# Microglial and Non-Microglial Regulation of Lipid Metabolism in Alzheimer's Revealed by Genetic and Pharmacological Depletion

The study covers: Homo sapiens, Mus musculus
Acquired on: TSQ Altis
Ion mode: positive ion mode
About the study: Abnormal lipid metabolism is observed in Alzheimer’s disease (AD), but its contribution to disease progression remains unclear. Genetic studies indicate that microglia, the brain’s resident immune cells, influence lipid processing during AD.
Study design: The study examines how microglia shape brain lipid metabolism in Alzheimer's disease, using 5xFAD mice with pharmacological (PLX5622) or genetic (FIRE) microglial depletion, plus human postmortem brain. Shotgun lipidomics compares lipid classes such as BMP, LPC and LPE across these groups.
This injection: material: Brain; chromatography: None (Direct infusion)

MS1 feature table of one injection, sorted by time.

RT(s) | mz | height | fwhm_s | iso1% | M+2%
323 | 886.1 | 2.7e5 | 8 | - | -
323 | 949.4 | 2.7e5 | 7 | - | -
324 | 902.9 | 2.9e5 | 4 | - | -
324 | 923.1 | 1.6e5 | 5 | - | -
325 | 967.4 | 2.9e5 | 11 | - | -
325 | 942.5 | 2.3e5 | 3 | - | -
328 | 911.1 | 2.8e5 | 27 | - | -
328 | 910.1 | 2.7e5 | 9 | - | -
328 | 890.3 | 2.6e5 | 9 | - | -
329 | 954.5 | 2.8e5 | 37 | - | -
329 | 963.9 | 2.4e5 | 10 | 94 | -
330 | 901.1 | 2.4e5 | 10 | - | -
331 | 928.9 | 2.4e5 | 8 | - | -
331 | 868.2 | 2.4e5 | 7 | - | -
332 | 990.3 | 2.5e5 | 41 | - | -
332 | 985.2 | 2.5e5 | 20 | 60 | -
332 | 994.3 | 2.3e5 | 21 | - | -
333 | 867.0 | 2.3e5 | 6 | - | -
333 | 945.1 | 2.0e5 | 6 | - | -
335 | 872.7 | 2.3e5 | 5 | - | -
335 | 924.0 | 2.0e5 | 10 | - | -
336 | 882.9 | 2.9e5 | 8 | - | -
336 | 975.0 | 2.8e5 | 13 | 90 | -
336 | 829.1 | 1.7e5 | 6 | - | -
337 | 940.9 | 2.7e5 | 4 | - | -
338 | 916.3 | 2.6e5 | 6 | - | -
339 | 973.0 | 2.7e5 | 6 | - | -
339 | 939.1 | 2.4e5 | 6 | - | -
340 | 977.2 | 2.4e5 | 18 | - | -
341 | 983.3 | 2.5e5 | 8 | - | -
342 | 902.3 | 2.9e5 | 11 | - | -
342 | 966.7 | 2.5e5 | 13 | - | -
342 | 969.9 | 2.2e5 | 24 | - | -
343 | 955.3 | 2.2e5 | 9 | - | -
343 | 859.9 | 1.8e5 | 7 | - | -
343 | 997.9 | 2.3e5 | 15 | - | -
344 | 875.9 | 2.4e5 | 5 | - | -
345 | 974.6 | 2.8e5 | 20 | - | -
345 | 901.8 | 2.7e5 | 8 | - | -
346 | 889.1 | 2.8e5 | 22 | - | -
346 | 957.1 | 1.7e5 | 14 | - | -
347 | 846.1 | 2.9e5 | 6 | - | -
347 | 843.2 | 2.5e5 | 7 | - | -
347 | 940.0 | 2.4e5 | 12 | - | -
347 | 987.2 | 2.9e5 | 6 | 83 | -
349 | 929.0 | 1.5e5 | 6 | - | -
350 | 975.9 | 2.3e5 | 24 | - | -
351 | 971.3 | 2.5e5 | 26 | - | -
352 | 972.1 | 2.7e5 | 7 | - | -
353 | 786.0 | 2.7e5 | 6 | - | -
353 | 968.3 | 2.6e5 | 18 | - | -
353 | 979.2 | 2.5e5 | 30 | - | -
354 | 954.5 | 2.8e5 | 18 | - | -
354 | 985.0 | 2.7e5 | 8 | - | -
354 | 926.1 | 2.1e5 | 10 | - | -
355 | 964.2 | 2.7e5 | 14 | - | -
355 | 958.3 | 2.7e5 | 8 | - | -
355 | 894.2 | 2.2e5 | 5 | - | -
355 | 941.3 | 2.2e5 | 5 | - | -
356 | 917.1 | 2.8e5 | 22 | - | -
356 | 892.1 | 2.5e5 | 9 | - | -
356 | 885.0 | 2.3e5 | 13 | - | -
356 | 951.1 | 2.3e5 | 7 | - | -
356 | 984.1 | 1.6e5 | 14 | - | -
356 | 876.2 | 2.9e5 | 7 | - | -
358 | 955.6 | 2.9e5 | 60 | - | -
359 | 966.5 | 2.8e5 | 29 | - | -
359 | 955.7 | 2.4e5 | 4 | - | -
359 | 995.2 | 2.2e5 | 15 | - | -
360 | 949.7 | 2.9e5 | 16 | - | -
360 | 973.9 | 2.2e5 | 11 | - | -
361 | 996.7 | 2.9e5 | 46 | - | -
361 | 993.5 | 2.6e5 | 41 | 86 | -
361 | 916.0 | 2.3e5 | 4 | - | -
363 | 923.9 | 2.9e5 | 9 | - | -
363 | 956.1 | 2.4e5 | 6 | - | -
364 | 922.1 | 2.5e5 | 15 | - | -
364 | 983.1 | 2.4e5 | 15 | - | -
364 | 958.2 | 1.9e5 | 6 | - | -
365 | 987.2 | 2.6e5 | 16 | - | -
365 | 973.0 | 2.2e5 | 13 | - | -
366 | 938.0 | 2.8e5 | 6 | - | -
366 | 967.1 | 2.4e5 | 14 | - | -
367 | 989.3 | 2.2e5 | 10 | - | -
367 | 969.1 | 2.0e5 | 11 | - | -
367 | 982.3 | 1.9e5 | 7 | - | -
368 | 984.6 | 2.9e5 | 42 | - | -
368 | 865.0 | 2.8e5 | 8 | - | -
368 | 953.3 | 2.8e5 | 36 | - | -
368 | 919.1 | 2.6e5 | 9 | - | -
368 | 993.9 | 2.4e5 | 8 | - | -
368 | 986.2 | 2.0e5 | 15 | - | -
368 | 845.0 | 2.7e5 | 13 | - | -
369 | 847.2 | 2.7e5 | 8 | - | -
369 | 900.2 | 2.3e5 | 8 | - | -
370 | 861.8 | 2.8e5 | 7 | - | -
370 | 773.8 | 2.7e5 | 3 | - | -
370 | 994.4 | 2.5e5 | 18 | - | -
370 | 940.9 | 1.9e5 | 10 | - | -
372 | 874.2 | 2.5e5 | 5 | - | -
372 | 903.1 | 1.6e5 | 6 | - | -
372 | 858.9 | 2.9e5 | 6 | - | -
372 | 963.3 | 2.3e5 | 11 | - | -
373 | 877.9 | 2.8e5 | 9 | - | -
373 | 785.9 | 2.8e5 | 6 | - | -
374 | 951.0 | 2.9e5 | 20 | - | -
374 | 969.3 | 2.5e5 | 13 | 98 | -
376 | 872.8 | 2.9e5 | 7 | - | -
376 | 918.0 | 1.8e5 | 14 | - | -
376 | 995.2 | 2.0e5 | 8 | - | -
376 | 868.0 | 2.0e5 | 6 | - | -
377 | 997.9 | 2.2e5 | 12 | - | -
377 | 956.1 | 1.4e5 | 8 | - | -
378 | 987.1 | 2.1e5 | 5 | - | -
378 | 916.0 | 1.6e5 | 3 | - | -
379 | 927.9 | 2.9e5 | 6 | - | -
379 | 921.2 | 2.5e5 | 8 | - | -
379 | 926.9 | 2.4e5 | 17 | - | -
379 | 964.1 | 2.3e5 | 10 | - | -
380 | 971.1 | 2.5e5 | 10 | - | -
380 | 864.2 | 2.3e5 | 7 | - | -
380 | 960.1 | 2.0e5 | 7 | - | -
381 | 897.3 | 2.3e5 | 6 | - | -
382 | 909.0 | 2.8e5 | 9 | - | -
382 | 974.2 | 2.8e5 | 9 | - | -
382 | 990.2 | 2.6e5 | 16 | - | -
383 | 940.7 | 2.8e5 | 6 | - | -
384 | 874.9 | 2.9e5 | 10 | - | -
384 | 976.4 | 2.2e5 | 7 | - | -
385 | 877.4 | 2.9e5 | 8 | - | -
386 | 982.9 | 2.3e5 | 9 | - | -
386 | 968.3 | 2.3e5 | 10 | - | -
387 | 869.0 | 2.9e5 | 7 | - | -
387 | 980.1 | 2.4e5 | 13 | - | -
387 | 986.1 | 1.5e5 | 8 | - | -
388 | 992.9 | 2.4e5 | 9 | - | -
388 | 888.0 | 2.1e5 | 7 | - | -
388 | 989.2 | 2.5e5 | 9 | - | -
389 | 939.0 | 2.7e5 | 27 | - | -
389 | 925.2 | 2.5e5 | 7 | - | -
389 | 952.3 | 2.5e5 | 4 | - | -
390 | 985.3 | 2.8e5 | 15 | - | -
390 | 900.2 | 2.5e5 | 8 | - | -
390 | 964.2 | 2.2e5 | 6 | - | -
391 | 928.1 | 2.9e5 | 16 | - | -
391 | 965.4 | 2.3e5 | 7 | - | -
391 | 897.0 | 1.9e5 | 5 | - | -
392 | 975.1 | 2.3e5 | 6 | - | -
392 | 892.9 | 2.3e5 | 9 | - | -
392 | 984.9 | 1.6e5 | 8 | - | -
394 | 868.0 | 2.2e5 | 5 | - | -
395 | 887.9 | 2.7e5 | 7 | - | -
395 | 911.6 | 2.7e5 | 13 | - | -
395 | 950.1 | 2.1e5 | 5 | - | -
396 | 969.3 | 2.4e5 | 8 | - | -
396 | 960.2 | 2.9e5 | 7 | - | -
397 | 973.2 | 1.9e5 | 13 | - | -
398 | 866.0 | 1.9e5 | 10 | - | -
399 | 956.0 | 1.6e5 | 7 | - | -
400 | 922.2 | 2.7e5 | 9 | - | -
400 | 994.1 | 1.8e5 | 17 | - | -
400 | 819.2 | 2.9e5 | 6 | - | -
402 | 985.2 | 2.3e5 | 7 | - | -
402 | 979.3 | 2.2e5 | 10 | - | -
402 | 996.2 | 2.1e5 | 12 | - | -
402 | 864.0 | 1.8e5 | 15 | - | -
404 | 989.1 | 2.5e5 | 16 | - | -
405 | 904.0 | 2.5e5 | 6 | - | -
405 | 916.9 | 2.4e5 | 11 | - | -
406 | 981.2 | 2.5e5 | 18 | 96 | -
407 | 874.2 | 2.4e5 | 3 | - | -
408 | 916.0 | 2.5e5 | 8 | - | -
408 | 924.4 | 3.0e5 | 14 | - | -
408 | 979.0 | 2.2e5 | 6 | - | -
408 | 969.2 | 2.1e5 | 6 | - | -
408 | 975.3 | 2.1e5 | 7 | - | -
408 | 978.1 | 2.1e5 | 10 | - | -
409 | 994.8 | 3.0e5 | 22 | - | -
411 | 885.2 | 2.9e5 | 5 | - | -
412 | 990.0 | 2.8e5 | 13 | - | -
412 | 887.1 | 2.7e5 | 6 | - | -
412 | 917.3 | 2.7e5 | 11 | - | -
412 | 984.4 | 2.6e5 | 12 | 67 | -
412 | 912.9 | 2.2e5 | 4 | - | -
413 | 975.0 | 2.8e5 | 6 | - | -
414 | 993.7 | 2.4e5 | 40 | - | -
415 | 889.0 | 1.4e5 | 6 | - | -
